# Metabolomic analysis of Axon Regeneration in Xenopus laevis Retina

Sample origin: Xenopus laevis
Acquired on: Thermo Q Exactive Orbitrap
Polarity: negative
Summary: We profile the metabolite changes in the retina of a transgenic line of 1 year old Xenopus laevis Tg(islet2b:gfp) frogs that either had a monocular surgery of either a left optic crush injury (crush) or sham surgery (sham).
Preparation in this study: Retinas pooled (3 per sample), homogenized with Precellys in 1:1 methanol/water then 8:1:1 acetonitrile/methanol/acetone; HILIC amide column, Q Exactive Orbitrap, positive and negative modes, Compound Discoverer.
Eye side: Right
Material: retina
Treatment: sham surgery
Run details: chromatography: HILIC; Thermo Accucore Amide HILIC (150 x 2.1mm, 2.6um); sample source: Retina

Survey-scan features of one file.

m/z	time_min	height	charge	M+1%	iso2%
248.9606	10.95	1.0e4	-	-	-
210.0614	10.95	7.5e3	-	-	-
316.9483	10.95	3.5e3	-	-	-
164.8354	11.00	5.0e4	-	-	-
190.9280	11.00	3.9e4	-	-	-
82.9707	11.00	3.3e4	-	-	-
170.8702	11.00	2.8e4	-	-	-
92.0058	11.00	2.7e4	-	-	-
102.9557	11.00	2.1e4	-	-	-
134.8639	11.00	1.3e4	-	-	-
218.0933	11.00	8.1e3	-	-	-
235.0836	11.00	7.5e3	-	-	-
107.9927	11.00	6.5e3	-	-	-
105.9593	11.00	6.4e3	-	-	-
136.8621	11.00	6.2e3	-	-	-
194.9882	11.00	4.9e3	-	-	-
256.9594	11.00	4.5e3	-	-	-
173.0907	11.00	4.1e3	-	-	-
422.2306	11.00	3.1e3	-	-	-
208.0644	11.04	2.5e4	-	-	-
132.8669	11.04	2.0e4	-	-	-
80.9736	11.13	3.9e4	-	-	-
208.0644	11.13	3.3e4	-	-	-
134.8639	11.13	2.2e4	-	-	-
180.9725	11.13	2.2e4	-	-	-
127.0003	11.13	2.0e4	-	-	-
210.0614	11.13	1.2e4	-	-	-
134.8651	11.13	1.1e4	-	-	-
248.9606	11.13	9.7e3	-	-	-
136.8621	11.13	8.5e3	-	-	-
235.0836	11.13	8.3e3	-	-	-
105.9593	11.13	8.2e3	-	-	-
119.0339	11.25	1.9e4	-	-	-
180.9724	11.25	1.4e4	-	-	-
134.8639	11.25	9.5e3	-	-	-
82.9528	11.25	7.3e3	-	-	-
218.0933	11.27	6.6e3	-	-	-
174.9555	11.28	4.1e4	-	-	-
132.8669	11.28	3.4e4	-	-	-
134.8642	11.28	2.1e4	-	-	-
127.0003	11.28	1.9e4	-	-	-
421.2272	11.28	1.2e4	-	-	-
105.9593	11.28	1.2e4	-	-	-
210.0614	11.28	1.0e4	-	-	-
248.9605	11.28	1.0e4	-	-	-
208.9343	11.28	9.1e3	-	-	-
136.8621	11.28	8.1e3	-	-	-
235.0836	11.28	7.5e3	-	-	-
194.9882	11.28	6.2e3	-	-	-
209.0677	11.28	5.1e3	-	-	-
158.9903	11.28	4.1e3	-	-	-
134.8639	11.44	2.6e4	-	-	-
190.9279	11.44	1.6e4	-	-	-
105.0182	11.44	8.7e3	-	-	-
421.2271	11.44	7.7e3	-	-	-
102.9556	11.44	5.3e3	-	-	-
208.9343	11.49	3.9e4	-	-	-
174.9555	11.49	2.8e4	-	-	-
180.9724	11.49	2.1e4	-	-	-
158.8459	11.49	1.6e4	-	-	-
105.9593	11.49	1.5e4	-	-	-
210.9314	11.49	1.4e4	-	-	-
128.9585	11.49	9.5e3	-	-	-
170.8325	11.49	8.0e3	-	-	-
286.9123	11.49	6.5e3	-	-	-
130.9563	11.49	5.9e3	-	-	-
119.9459	11.49	5.8e3	-	-	-
168.8355	11.49	5.8e3	-	-	-
209.9339	11.49	5.4e3	-	-	-
209.0677	11.49	5.2e3	-	-	-
172.8296	11.49	4.8e3	-	-	-
218.9631	11.49	3.2e3	-	-	-
187.8605	11.51	6.4e3	-	-	-
242.9435	11.51	6.0e3	-	-	-
189.9310	11.51	5.6e3	-	-	-
381.1603	11.51	4.1e3	-	-	-
160.9147	11.51	3.3e3	-	-	-
129.9748	11.51	3.2e3	-	-	-
102.9556	11.55	2.2e4	-	-	-
84.9499	11.55	1.5e4	-	-	-
127.0002	11.58	1.8e4	-	-	-
92.0058	11.58	1.5e4	-	-	-
170.9435	11.58	8.5e3	-	-	-
262.9763	11.58	5.3e3	-	-	-
82.9529	11.60	4.8e4	-	-	-
134.8639	11.60	4.3e4	-	-	-
161.8415	11.60	2.4e4	-	-	-
136.8621	11.60	1.8e4	-	-	-
119.0339	11.60	1.8e4	-	-	-
159.8443	11.60	1.7e4	-	-	-
166.8324	11.60	1.3e4	-	-	-
248.9606	11.60	1.1e4	-	-	-
189.8575	11.60	9.5e3	-	-	-
92.9268	11.60	9.0e3	-	-	-
136.8609	11.60	6.7e3	-	-	-
194.9882	11.60	6.0e3	-	-	-
135.9700	11.60	4.3e3	-	-	-
255.8222	11.60	4.3e3	-	-	-
140.9118	11.60	3.9e3	-	-	-
80.9736	11.63	2.1e4	-	-	-
102.9557	11.70	2.4e4	-	-	-
92.0058	11.70	2.3e4	-	-	-
180.9724	11.70	1.9e4	-	-	-
119.0339	11.70	1.2e4	-	-	-
180.8990	11.70	9.7e3	-	-	-
128.9585	11.70	9.7e3	-	-	-
94.9893	11.70	9.6e3	-	-	-
92.9268	11.70	9.1e3	-	-	-
107.9927	11.70	8.1e3	-	-	-
158.9902	11.70	7.4e3	-	-	-
94.9239	11.70	5.8e3	-	-	-
421.2271	11.70	5.7e3	-	-	-
89.0232	11.70	5.1e3	-	-	-
194.9147	11.70	4.4e3	-	-	-
132.8669	11.72	4.9e4	-	-	-
187.8604	11.72	2.2e4	-	-	-
166.8324	11.72	2.1e4	-	-	-
127.0003	11.72	1.2e4	-	-	-
194.9882	11.72	4.2e3	-	-	-
257.8193	11.75	4.2e4	-	-	-
255.8222	11.75	4.1e4	-	-	-
201.8016	11.75	3.2e4	-	-	-
259.8163	11.75	1.6e4	-	-	-
208.9342	11.75	1.4e4	-	-	-
159.8443	11.75	1.2e4	-	-	-
167.9310	11.75	4.7e3	-	-	-
210.9313	11.75	4.6e3	-	-	-
140.9118	11.75	4.4e3	-	-	-
256.9195	11.75	4.1e3	-	-	-
152.8828	11.75	3.3e3	-	-	-
134.8639	11.77	4.8e4	-	-	-
134.8651	11.77	3.3e4	-	-	-
189.8575	11.77	2.9e4	-	-	-
174.9555	11.77	2.9e4	-	-	-
170.8702	11.77	2.9e4	-	-	-
190.9280	11.77	2.8e4	-	-	-
80.9736	11.77	2.4e4	-	-	-
136.8621	11.77	2.2e4	-	-	-
173.0907	11.77	1.9e4	-	-	-
204.9437	11.77	1.8e4	-	-	-
172.8672	11.77	1.8e4	-	-	-
180.8991	11.77	1.4e4	-	-	-
188.9712	11.77	1.2e4	-	-	-
193.8151	11.77	1.2e4	-	-	-
128.9586	11.77	1.1e4	-	-	-
248.9606	11.77	9.8e3	-	-	-
164.9266	11.77	8.7e3	-	-	-
105.9593	11.77	8.1e3	-	-	-
170.9436	11.77	7.7e3	-	-	-
136.8610	11.77	7.6e3	-	-	-
286.0812	11.77	7.3e3	-	-	-
258.9161	11.77	7.2e3	-	-	-
165.8358	11.77	6.5e3	-	-	-
189.9310	11.77	6.5e3	-	-	-
126.8800	11.77	6.5e3	-	-	-
242.9435	11.77	5.5e3	-	-	-
119.9459	11.77	5.1e3	-	-	-
113.9878	11.77	4.8e3	-	-	-
135.9700	11.77	4.5e3	-	-	-
128.8771	11.77	4.3e3	-	-	-
129.9748	11.77	4.0e3	-	-	-
136.9088	11.77	3.7e3	-	-	-
238.9317	11.77	3.3e3	-	-	-
142.9089	11.77	3.3e3	-	-	-
84.9499	11.86	3.8e4	-	-	-
82.9707	11.86	2.4e4	-	-	-
94.9893	11.86	1.0e4	-	-	-
93.0067	11.86	9.0e3	-	-	-
107.9927	11.86	7.7e3	-	-	-
221.8522	11.86	6.3e3	-	-	-
188.9711	11.86	5.8e3	-	-	-
96.9864	11.86	3.7e3	-	-	-
158.8459	11.88	4.2e4	-	-	-
187.8605	11.88	3.7e4	-	-	-
134.8648	11.88	3.0e4	-	-	-
189.8575	11.88	2.3e4	-	-	-
170.8701	11.88	2.2e4	-	-	-
180.9725	11.88	1.9e4	-	-	-
128.9586	11.88	1.7e4	-	-	-
174.9554	11.88	1.3e4	-	-	-
127.0003	11.88	1.2e4	-	-	-
172.8672	11.88	1.2e4	-	-	-
119.0339	11.88	1.1e4	-	-	-
286.0812	11.88	9.7e3	-	-	-
248.9606	11.88	9.6e3	-	-	-
170.9436	11.88	6.2e3	-	-	-
135.9700	11.88	5.6e3	-	-	-
194.9882	11.88	5.3e3	-	-	-
219.8551	11.88	5.2e3	-	-	-
182.8961	11.88	4.9e3	-	-	-
126.8800	11.88	4.8e3	-	-	-
119.9459	11.88	4.3e3	-	-	-
138.8592	11.88	4.0e3	-	-	-
316.9481	11.88	3.8e3	-	-	-
146.9377	11.88	3.6e3	-	-	-
129.9748	11.88	3.5e3	-	-	-
158.8459	11.95	5.5e4	-	-	-
187.8605	11.95	5.2e4	-	-	-
102.9556	11.95	4.1e4	-	-	-
190.9279	11.95	3.9e4	-	-	-
210.0614	11.95	3.8e4	-	-	-
189.8575	11.95	3.6e4	-	-	-
170.8701	11.95	3.5e4	-	-	-
166.8324	11.95	3.1e4	-	-	-
128.9586	11.95	2.9e4	-	-	-
204.9437	11.95	2.5e4	-	-	-
172.8672	11.95	2.4e4	-	-	-
161.8416	11.95	2.1e4	-	-	-
180.8990	11.95	2.0e4	-	-	-
119.0339	11.95	1.9e4	-	-	-
92.9268	11.95	1.9e4	-	-	-
94.9893	11.95	1.8e4	-	-	-
188.9712	11.95	1.4e4	-	-	-
127.0002	11.95	1.2e4	-	-	-
94.9238	11.95	1.1e4	-	-	-
89.0232	11.95	1.0e4	-	-	-
186.8830	11.95	9.3e3	-	-	-
257.0530	11.95	8.7e3	-	-	-
194.9148	11.95	7.9e3	-	-	-
381.1605	11.95	7.8e3	-	-	-
258.9162	11.95	7.7e3	-	-	-
164.9265	11.95	7.7e3	-	-	-
96.9864	11.95	6.5e3	-	-	-
182.8961	11.95	6.0e3	-	-	-
218.9595	11.95	5.9e3	-	-	-
248.8871	11.95	5.5e3	-	-	-
242.9435	11.95	5.3e3	-	-	-
140.9852	11.95	5.2e3	-	-	-
191.8545	11.95	4.8e3	-	-	-
118.9297	11.95	4.6e3	-	-	-
262.9030	11.95	4.0e3	-	-	-
130.9558	11.95	3.7e3	-	-	-
256.9594	11.95	3.6e3	-	-	-
298.0967	11.95	3.3e3	-	-	-
88.0027	11.95	3.2e3	-	-	-
250.1117	11.95	3.2e3	-	-	-
203.9468	11.95	3.1e3	-	-	-
185.8651	11.95	3.1e3	-	-	-
172.9406	11.95	3.1e3	-	-	-
178.9422	11.95	3.1e3	-	-	-
134.8644	11.98	4.4e4	-	-	-
193.8151	11.98	1.2e4	-	-	-
188.8970	11.98	9.8e3	-	-	-
155.8733	11.98	8.2e3	-	-	-
190.8941	11.98	6.6e3	-	-	-
167.9310	11.98	6.3e3	-	-	-
148.0065	11.98	5.6e3	-	-	-
123.9010	11.98	4.3e3	-	-	-
180.8989	12.05	6.1e3	-	-	-
209.8334	12.05	5.0e3	-	-	-
187.8605	12.09	4.3e4	-	-	-
158.8459	12.09	3.3e4	-	-	-
134.8649	12.09	2.6e4	-	-	-
189.8575	12.09	2.5e4	-	-	-
190.9279	12.09	2.3e4	-	-	-
170.8701	12.09	2.1e4	-	-	-
204.9437	12.09	1.4e4	-	-	-
174.9554	12.09	1.2e4	-	-	-
172.8672	12.09	1.1e4	-	-	-
161.8417	12.09	1.0e4	-	-	-
127.0003	12.09	7.0e3	-	-	-
102.9557	12.09	5.8e3	-	-	-
184.8859	12.09	5.8e3	-	-	-
146.9377	12.09	5.3e3	-	-	-
194.9148	12.09	5.3e3	-	-	-
173.0907	12.10	3.3e4	-	-	-
286.0812	12.10	9.0e3	-	-	-
218.0932	12.17	5.2e4	1	11	-
158.8459	12.17	4.3e4	-	-	-
189.8575	12.17	4.1e4	-	-	-
134.8650	12.17	3.8e4	-	-	-
92.0058	12.17	3.7e4	-	-	-
258.0467	12.17	3.6e4	-	-	-
210.0614	12.17	3.6e4	-	-	-
170.8701	12.17	3.2e4	-	-	-
136.8621	12.17	3.2e4	-	-	-
204.9437	12.17	2.7e4	-	-	-
180.9724	12.17	2.5e4	-	-	-
128.9586	12.17	2.5e4	-	-	-
166.8324	12.17	2.4e4	-	-	-
119.0339	12.17	1.9e4	-	-	-
174.9554	12.17	1.9e4	-	-	-
172.8672	12.17	1.9e4	-	-	-
161.8417	12.17	1.7e4	-	-	-
163.8387	12.17	1.6e4	-	-	-
93.0067	12.17	1.6e4	-	-	-
107.9927	12.17	1.5e4	-	-	-
127.0002	12.17	1.5e4	-	-	-
158.9902	12.17	1.4e4	-	-	-
248.9605	12.17	1.1e4	-	-	-
136.8609	12.17	1.0e4	-	-	-
94.9893	12.17	9.9e3	-	-	-
92.9268	12.17	8.9e3	-	-	-
212.9789	12.17	8.4e3	-	-	-
194.9148	12.17	8.0e3	-	-	-
188.9712	12.17	7.9e3	-	-	-
186.8830	12.17	7.8e3	-	-	-
105.9593	12.17	7.8e3	-	-	-
135.9700	12.17	7.8e3	-	-	-
258.9160	12.17	7.7e3	-	-	-
186.1031	12.17	7.7e3	-	-	-
214.1347	12.17	7.4e3	-	-	-
170.9435	12.17	7.2e3	-	-	-
182.8961	12.17	7.2e3	-	-	-
218.9595	12.17	7.1e3	-	-	-
113.9878	12.17	6.6e3	-	-	-
262.9763	12.17	6.1e3	-	-	-
244.9854	12.17	5.9e3	-	-	-
194.9881	12.17	5.6e3	-	-	-
191.8546	12.17	5.3e3	-	-	-
162.9816	12.17	4.1e3	-	-	-
316.9481	12.17	4.1e3	-	-	-
144.9909	12.17	3.9e3	-	-	-
206.0125	12.17	3.7e3	-	-	-
68.9944	12.17	3.5e3	-	-	-
206.9442	12.17	3.5e3	-	-	-
330.9639	12.17	3.3e3	-	-	-
257.8193	12.24	1.0e4	-	-	-
200.1189	12.24	6.5e3	-	-	-
119.0339	12.31	1.5e4	-	-	-
94.9893	12.31	5.2e3	-	-	-
158.8459	12.33	3.4e4	-	-	-
93.0067	12.33	9.6e3	-	-	-
107.9927	12.33	7.0e3	-	-	-
135.9699	12.33	7.0e3	-	-	-
214.1346	12.33	6.0e3	-	-	-
184.8858	12.33	5.2e3	-	-	-
330.9640	12.33	3.6e3	-	-	-
126.9349	12.33	3.1e3	-	-	-
218.0932	12.35	4.2e4	-	-	-
255.8222	12.35	1.2e4	-	-	-
193.8151	12.35	9.2e3	-	-	-
186.1031	12.35	8.7e3	-	-	-
381.1604	12.35	7.0e3	-	-	-
148.0065	12.35	5.4e3	-	-	-
188.8970	12.35	4.7e3	-	-	-
259.8165	12.35	4.2e3	-	-	-
134.8651	12.37	5.4e4	-	-	-
189.8575	12.37	4.8e4	-	-	-
190.9279	12.37	4.4e4	1	3	-
170.8701	12.37	4.2e4	-	-	-
136.8621	12.37	3.4e4	-	-	-
180.9725	12.37	2.9e4	-	-	-
204.9437	12.37	2.8e4	-	-	-
180.8990	12.37	2.4e4	-	-	-
172.8672	12.37	2.2e4	-	-	-
127.0003	12.37	2.0e4	-	-	-
174.9554	12.37	2.0e4	-	-	-
136.8610	12.37	1.4e4	-	-	-
248.9606	12.37	1.4e4	-	-	-
188.9712	12.37	1.0e4	-	-	-
186.8830	12.37	9.4e3	-	-	-
258.9161	12.37	8.8e3	-	-	-
126.8800	12.37	8.5e3	-	-	-
146.9377	12.37	8.5e3	-	-	-
194.9882	12.37	8.3e3	-	-	-
262.9764	12.37	7.6e3	-	-	-
191.8546	12.37	7.4e3	-	-	-
189.9310	12.37	7.0e3	-	-	-
182.8961	12.37	7.0e3	-	-	-
155.8733	12.37	6.7e3	-	-	-
218.9595	12.37	6.3e3	-	-	-
316.9482	12.37	6.0e3	-	-	-
113.9878	12.37	5.7e3	-	-	-
272.9319	12.37	5.5e3	-	-	-
150.9407	12.37	5.4e3	-	-	-
170.9435	12.37	5.4e3	-	-	-
174.8643	12.37	4.3e3	-	-	-
203.9468	12.37	4.1e3	-	-	-
159.8779	12.37	3.7e3	-	-	-
206.9441	12.37	3.6e3	-	-	-
262.9030	12.37	3.4e3	-	-	-
196.9120	12.37	3.2e3	-	-	-
169.8733	12.37	3.1e3	-	-	-
140.9851	12.37	3.1e3	-	-	-
132.8669	12.42	5.0e4	-	-	-
158.8459	12.42	2.2e4	-	-	-
192.9284	12.42	3.1e3	-	-	-
190.8940	12.49	4.4e3	-	-	-
94.9893	12.50	8.2e3	-	-	-
136.8621	12.56	2.0e4	-	-	-
193.8150	12.56	1.3e4	-	-	-
136.8609	12.56	7.9e3	-	-	-
180.8990	12.56	6.7e3	-	-	-
441.6815	12.59	7.1e3	-	-	-
257.8193	12.61	5.6e4	-	-	-
170.8701	12.61	5.4e4	-	-	-
193.8151	12.61	5.4e4	-	-	-
84.9499	12.61	5.3e4	-	-	-
255.8222	12.61	5.3e4	-	-	-
180.9724	12.61	5.1e4	-	-	-
205.8393	12.61	5.0e4	-	-	-
221.8521	12.61	4.6e4	-	-	-
207.8363	12.61	4.5e4	-	-	-
219.8550	12.61	4.5e4	-	-	-
204.9437	12.61	4.4e4	-	-	-
127.0002	12.61	4.3e4	-	-	-
172.8672	12.61	3.8e4	-	-	-
136.8609	12.61	3.6e4	-	-	-
128.9586	12.61	3.6e4	-	-	-
